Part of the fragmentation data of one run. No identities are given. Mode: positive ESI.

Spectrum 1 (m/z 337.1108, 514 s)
86.059 63
97.103 51
135.120 51
149.132 51
150.144 79
158.973 60
184.886 49
207.170 44
207.205 42
217.937 100
224.130 42
254.071 60
284.850 40
295.104 60
303.291 58
311.213 44

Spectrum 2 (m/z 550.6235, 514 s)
119.082 3
190.899 4
193.099 4
203.063 4
211.007 3
242.863 4
270.959 3
298.351 7
299.350 4
321.168 4
344.814 6
344.860 3
384.735 6
384.865 6
393.084 4
417.278 5
426.805 3
433.380 3
447.315 5
509.835 3
522.194 4
550.629 100

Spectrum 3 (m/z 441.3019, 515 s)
80.949 5
107.966 5
109.108 5
125.133 5
130.978 5
159.004 7
184.838 8
184.874 6
186.149 6
257.268 4
258.012 5
260.870 4
262.166 6
273.251 5
276.998 6
282.818 5
301.005 6
341.183 6
366.246 5
384.250 6
424.732 4
441.298 100

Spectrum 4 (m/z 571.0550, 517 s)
79.898 15
82.944 17
140.065 10
154.092 10
184.893 17
186.016 10
200.950 13
215.142 12
226.946 9
241.197 9
284.807 12
288.065 9
312.304 11
342.776 24
365.040 12
387.228 10
400.706 11
428.678 13
506.814 9
517.938 11
569.451 19
571.054 100

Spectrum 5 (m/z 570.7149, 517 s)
80.949 11
90.980 13
150.061 10
150.986 13
168.040 15
175.033 9
183.180 9
187.109 9
191.908 13
200.953 10
226.947 16
263.123 11
284.812 18
296.929 9
342.775 13
360.773 12
380.237 10
523.956 9
528.635 11
546.716 10
565.967 17
570.721 100

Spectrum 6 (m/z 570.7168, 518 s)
80.951 14
89.060 10
105.112 9
171.014 8
176.972 8
184.882 9
186.124 18
198.865 8
200.942 11
226.884 10
244.853 10
342.693 9
342.746 10
342.773 15
353.808 12
363.774 9
364.979 9
382.981 10
429.000 10
482.719 8
568.561 8
570.716 100

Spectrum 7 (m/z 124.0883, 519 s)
80.053 2
83.061 4
84.043 3
84.058 2
124.087 100

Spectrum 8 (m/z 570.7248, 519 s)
82.946 43
184.888 100
210.010 57
227.933 53
244.154 80
265.176 65
311.288 53
344.766 53
362.917 49
365.105 61
389.254 59
398.733 61
442.325 45
475.483 61
490.991 63
504.674 61
504.960 49
524.858 49
543.268 59
558.706 57
567.337 49
568.858 45

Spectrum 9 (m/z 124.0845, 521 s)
83.063 3
107.058 1
115.961 2
116.974 1
124.086 100

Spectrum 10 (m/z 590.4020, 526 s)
90.978 10
151.074 7
184.889 7
185.895 6
252.868 11
284.814 8
300.150 6
301.155 5
348.739 7
352.798 9
354.883 7
389.242 11
422.718 6
456.830 10
474.722 6
478.736 9
552.636 6
581.837 5
587.546 100
588.320 6
588.552 29
590.404 53

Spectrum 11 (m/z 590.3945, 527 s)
82.954 9
87.046 8
146.958 11
184.888 22
185.883 11
216.920 9
243.162 10
247.849 16
311.230 9
320.859 15
414.337 11
418.863 11
446.360 10
456.843 17
546.646 9
546.747 10
580.383 10
587.058 11
587.456 12
587.547 100
588.410 11
588.552 20

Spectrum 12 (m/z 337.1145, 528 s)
81.073 63
83.085 42
95.087 54
97.100 63
111.121 65
121.100 44
132.988 46
145.107 58
156.137 48
168.871 46
182.895 48
184.859 40
189.001 50
200.928 63
202.793 60
219.897 38
225.887 100
271.003 58
304.306 50
307.914 48
322.345 42
335.219 42

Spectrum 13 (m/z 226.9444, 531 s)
90.977 100
91.025 6
143.956 7
158.961 27
159.969 6
169.074 8
179.972 12
226.945 6

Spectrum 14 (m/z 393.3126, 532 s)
89.062 8
90.979 36
94.079 8
132.986 16
134.100 10
158.964 59
184.887 27
197.133 13
207.187 7
216.090 8
224.144 7
226.952 45
249.135 7
269.000 7
269.180 10
315.114 9
317.117 9
321.122 7
325.200 7
346.791 42
378.933 9
393.315 100

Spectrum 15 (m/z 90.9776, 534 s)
88.007 100

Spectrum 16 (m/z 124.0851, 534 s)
82.067 1
83.063 3
107.062 1
115.964 1
124.086 100

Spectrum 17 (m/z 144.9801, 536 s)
117.958 2
121.966 100
122.968 3
123.956 1
131.962 13
144.979 17

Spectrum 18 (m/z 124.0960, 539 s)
83.064 100
84.060 47
115.970 68

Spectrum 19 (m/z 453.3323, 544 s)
90.977 3
129.852 2
158.959 2
175.140 2
187.034 55
187.091 1
188.040 8
189.089 2
205.047 6
216.920 4
218.919 2
284.812 5
285.820 2
330.233 1
367.179 2
385.311 2
399.274 2
408.412 2
436.359 2
436.410 2
451.091 2
453.332 100

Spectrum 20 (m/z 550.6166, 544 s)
109.049 16
137.059 18
176.975 24
238.246 21
254.285 18
261.139 26
262.265 26
287.219 19
298.347 100
299.351 25
346.995 22
348.016 19
384.904 24
412.762 19
483.151 20
507.914 24
530.484 24
531.718 21
534.490 33
547.524 27
548.350 20
548.416 24

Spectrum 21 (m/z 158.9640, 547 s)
84.981 9
90.977 100
91.985 6
108.985 6
112.065 7
115.981 9
117.960 5
135.954 6
158.965 5

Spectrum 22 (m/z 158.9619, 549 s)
90.977 100
121.092 5
121.969 7
133.076 7
135.969 9

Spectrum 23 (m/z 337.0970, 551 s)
80.950 81
97.102 100
127.149 71
165.054 78
169.025 59
177.157 41
200.953 46
210.153 66
235.160 83
247.243 39
254.248 76
271.095 49
273.878 39
293.251 76
322.323 46
335.104 41

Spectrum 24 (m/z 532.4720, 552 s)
90.980 9
158.962 33
178.929 14
184.886 14
184.997 11
192.890 8
226.948 100
228.873 9
257.101 9
296.821 8
298.995 9
318.844 8
345.864 9
346.784 9
352.807 20
362.910 14
394.960 10
400.802 8
419.811 10
420.776 9
530.850 9
532.476 66

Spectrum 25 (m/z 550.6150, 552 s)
80.951 17
120.989 23
127.104 17
152.006 26
182.979 17
184.978 19
185.885 24
191.898 25
216.901 22
216.923 37
226.953 54
269.114 19
298.342 100
311.148 22
320.872 19
330.979 28
343.213 20
350.809 26
360.902 25
415.761 26
536.496 19
548.316 30

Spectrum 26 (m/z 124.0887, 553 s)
83.061 2
102.955 1
107.064 1
116.972 2
124.087 100

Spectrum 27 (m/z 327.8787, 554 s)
90.977 100
107.963 4
146.917 4
158.964 65
159.967 4
164.895 4
180.910 3
190.899 3
190.971 3
197.971 3
201.871 4
210.863 3
220.873 3
228.896 3
245.878 3
260.942 4
279.896 3
281.914 7
282.817 5
285.815 3
311.292 3
326.379 3

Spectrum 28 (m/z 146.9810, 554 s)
123.939 5
123.964 100
124.973 2
133.961 12
146.978 15

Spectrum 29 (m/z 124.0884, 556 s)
84.064 1
84.080 1
108.055 1
115.961 1
124.087 100

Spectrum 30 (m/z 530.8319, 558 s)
90.979 14
158.964 50
190.902 34
191.885 8
191.901 10
192.902 6
196.016 6
226.919 8
226.951 100
256.962 5
284.807 7
294.941 11
350.817 8
362.931 21
363.186 7
394.267 10
394.882 7
444.826 6
463.765 5
464.962 6
467.124 5
491.991 6

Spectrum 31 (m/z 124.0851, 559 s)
83.062 1
95.060 1
107.058 1
115.962 1
116.974 1
124.086 100

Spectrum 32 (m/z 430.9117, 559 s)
90.975 49
158.957 12
165.090 7
177.091 12
178.083 6
182.886 5
184.889 21
190.896 5
195.121 6
214.135 6
226.949 100
227.959 10
288.825 7
294.934 9
342.771 7
383.074 7
404.724 7
428.289 7
428.390 6
429.269 10
429.320 25
429.375 20

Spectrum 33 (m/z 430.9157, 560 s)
80.950 7
90.980 25
107.964 8
136.088 8
140.065 14
147.016 7
158.963 52
171.074 8
192.946 6
207.116 7
211.089 7
216.910 7
222.975 11
226.914 6
226.949 100
245.991 7
252.881 10
255.054 9
294.935 7
429.255 15
429.324 20
429.379 28

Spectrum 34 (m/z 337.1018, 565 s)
82.949 2
123.037 3
125.086 1
140.065 2
179.096 3
201.003 1
201.117 2
213.082 3
226.948 1
243.998 2
247.237 2
249.182 1
252.875 1
265.244 2
269.078 2
270.941 1
275.118 2
334.989 2
335.194 2
335.223 4
337.102 100

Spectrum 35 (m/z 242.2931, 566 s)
85.103 100
107.955 37
161.977 32
174.974 36
182.846 46
184.897 71
194.101 37
203.089 27
204.773 59

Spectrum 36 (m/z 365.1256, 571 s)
90.976 74
149.023 22
158.959 87
160.968 20
164.112 32
184.893 34
185.885 24
195.125 24
207.888 32
224.121 26
226.930 31
226.951 100
246.889 19
306.172 19
363.176 19
363.203 24
363.246 20

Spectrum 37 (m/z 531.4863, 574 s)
90.978 21
132.990 5
158.963 25
159.967 4
169.029 5
176.970 4
190.817 4
226.911 6
226.949 76
226.982 5
264.261 4
281.284 4
284.809 4
294.941 4
322.985 4
336.926 5
385.007 4
441.338 5
489.388 6
529.366 4
529.433 5
531.488 100

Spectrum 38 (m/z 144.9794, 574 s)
117.977 1
118.973 2
120.971 1
121.966 100
122.969 3
123.965 2
131.962 12
144.980 24

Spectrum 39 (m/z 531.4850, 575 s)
90.978 10
132.980 2
158.962 12
189.050 2
194.970 2
200.944 3
204.236 2
206.864 2
213.011 2
216.923 3
226.951 47
258.954 2
271.115 2
362.924 3
398.206 2
489.812 3
500.468 2
516.160 2
528.501 3
529.393 4
529.896 2
531.486 100

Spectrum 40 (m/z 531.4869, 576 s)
90.977 22
158.964 17
190.904 2
200.946 5
206.867 2
226.949 98
227.236 2
228.921 3
310.326 3
336.915 4
346.302 3
362.883 4
362.923 8
426.891 3
455.884 3
461.015 3
491.016 3
507.336 4
528.267 3
529.399 3
529.441 3
531.487 100

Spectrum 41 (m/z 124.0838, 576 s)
82.941 2
83.063 2
124.086 100

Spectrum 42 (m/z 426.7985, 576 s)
85.032 8
90.977 100
134.056 6
135.002 6
158.961 15
188.907 6
189.064 7
190.897 13
190.969 11
191.018 10
201.112 6
226.948 21
242.844 9
276.859 12
311.000 9
319.333 6
356.934 6
361.165 11
385.179 6
409.394 6
424.332 12
424.481 8

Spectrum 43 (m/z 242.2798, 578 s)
85.105 41
88.074 29
97.102 26
107.967 100
154.068 32
175.029 28
175.952 34
205.135 26
226.269 29
238.873 24

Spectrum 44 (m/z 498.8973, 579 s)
80.949 7
85.103 5
90.977 22
158.962 43
171.016 8
182.889 6
214.011 5
226.951 100
231.061 5
252.854 8
272.264 7
290.954 5
292.161 5
292.930 6
362.928 16
385.959 7
388.856 8
455.950 7
456.764 9
456.838 7
477.585 7
497.003 7

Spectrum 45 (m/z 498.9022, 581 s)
90.978 48
135.003 6
158.964 42
162.898 6
184.882 17
213.045 7
226.949 100
241.102 8
256.981 7
299.193 7
320.859 7
362.923 18
367.249 6
430.201 6
430.921 18
432.902 8
459.321 7
467.809 9
476.971 8
496.236 6
496.519 10
496.835 6

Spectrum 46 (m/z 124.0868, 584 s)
83.063 3
107.062 1
124.086 100

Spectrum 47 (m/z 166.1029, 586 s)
80.951 11
121.971 10
122.080 8
124.060 10
124.087 100
125.094 12
148.086 28

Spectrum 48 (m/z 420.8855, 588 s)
80.927 12
90.977 32
158.956 19
184.887 25
184.978 30
203.042 18
216.923 46
218.919 13
221.053 29
223.093 11
226.949 100
254.939 10
269.939 15
284.116 10
284.820 10
286.989 14
288.159 13
296.259 13
313.287 10
321.142 24
355.134 16
393.135 10

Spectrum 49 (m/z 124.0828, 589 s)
83.064 2
84.059 1
107.055 1
115.953 1
124.086 100

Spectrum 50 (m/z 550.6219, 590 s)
87.034 1
90.975 1
158.962 2
171.062 2
195.095 1
226.945 1
276.919 2
298.348 10
299.343 2
307.300 2
309.201 1
345.047 2
363.001 1
381.024 2
464.977 1
494.055 2
498.028 1
511.000 1
535.145 2
542.982 1
548.462 1
550.629 100

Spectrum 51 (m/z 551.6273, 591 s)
85.100 4
90.978 4
158.964 4
216.920 4
276.210 4
280.012 5
282.301 4
298.346 16
299.355 6
316.989 4
329.293 4
345.895 4
350.996 4
470.256 5
505.275 3
509.404 4
514.413 3
527.131 3
531.359 3
548.464 3
549.096 6
551.629 100

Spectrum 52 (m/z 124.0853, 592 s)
83.064 1
107.056 1
124.087 100

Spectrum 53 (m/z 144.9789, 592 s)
117.969 1
121.966 100
122.968 5
131.961 11
144.981 21

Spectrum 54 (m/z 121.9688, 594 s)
121.091 6
121.944 5
121.965 100
122.015 4
122.068 4
122.093 11
122.109 6

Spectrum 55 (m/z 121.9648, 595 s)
80.943 4
121.965 100

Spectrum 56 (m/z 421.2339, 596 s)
90.976 11
146.982 17
165.053 12
174.992 6
191.059 6
193.921 14
203.042 6
216.925 14
219.130 5
221.039 6
226.953 22
285.267 6
321.094 7
321.134 14
323.247 11
352.985 6
363.214 6
379.031 6
380.083 10
419.270 10
419.312 6
421.240 100

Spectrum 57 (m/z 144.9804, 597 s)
103.955 1
121.925 1
121.965 100
122.078 1
122.969 3
123.963 5
131.962 13
144.980 19

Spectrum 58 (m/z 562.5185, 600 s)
90.978 22
158.964 26
170.027 4
189.047 4
190.971 4
221.112 4
226.948 30
270.970 4
326.874 6
360.705 5
362.921 8
381.964 4
392.930 4
494.992 6
496.326 4
515.335 4
559.384 13
559.450 6
559.523 10
560.374 5
560.529 10
562.513 100

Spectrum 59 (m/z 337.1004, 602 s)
210.121 2
235.126 2
277.097 2
296.324 2
315.061 2
335.114 2
335.194 5
335.253 3
337.103 100

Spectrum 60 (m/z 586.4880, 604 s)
134.075 4
141.886 4
148.914 5
160.966 5
184.888 7
190.962 5
226.950 10
268.963 4
281.163 5
303.227 15
327.213 11
327.948 4
373.910 7
547.016 4
548.532 5
582.478 6
582.872 5
583.390 7
584.363 4
584.469 5
584.514 6
586.490 100

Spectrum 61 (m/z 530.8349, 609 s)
90.978 20
120.979 6
132.989 7
158.960 37
159.971 5
160.957 5
161.021 5
176.970 5
184.884 8
203.026 5
223.103 5
225.002 4
226.950 100
243.946 5
254.922 4
256.960 6
293.115 5
294.235 5
393.040 4
420.339 5
464.982 6
528.325 5

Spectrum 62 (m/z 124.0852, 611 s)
83.060 2
124.087 100

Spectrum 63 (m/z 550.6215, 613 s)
80.949 5
158.959 4
181.089 3
216.916 3
219.063 2
241.045 2
243.944 2
275.047 2
288.934 2
298.344 10
299.346 3
322.146 2
326.938 2
337.212 3
343.233 2
354.930 2
419.212 2
482.976 2
531.508 3
537.517 2
540.878 2
550.630 100

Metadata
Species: Homo sapiens
Acquired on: impact
Clinical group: healthy
Extract: ethanol-water (9:1)
Method: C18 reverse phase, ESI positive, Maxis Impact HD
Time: day 12
Material: feces
Data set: Malawi Legume Study
Accession: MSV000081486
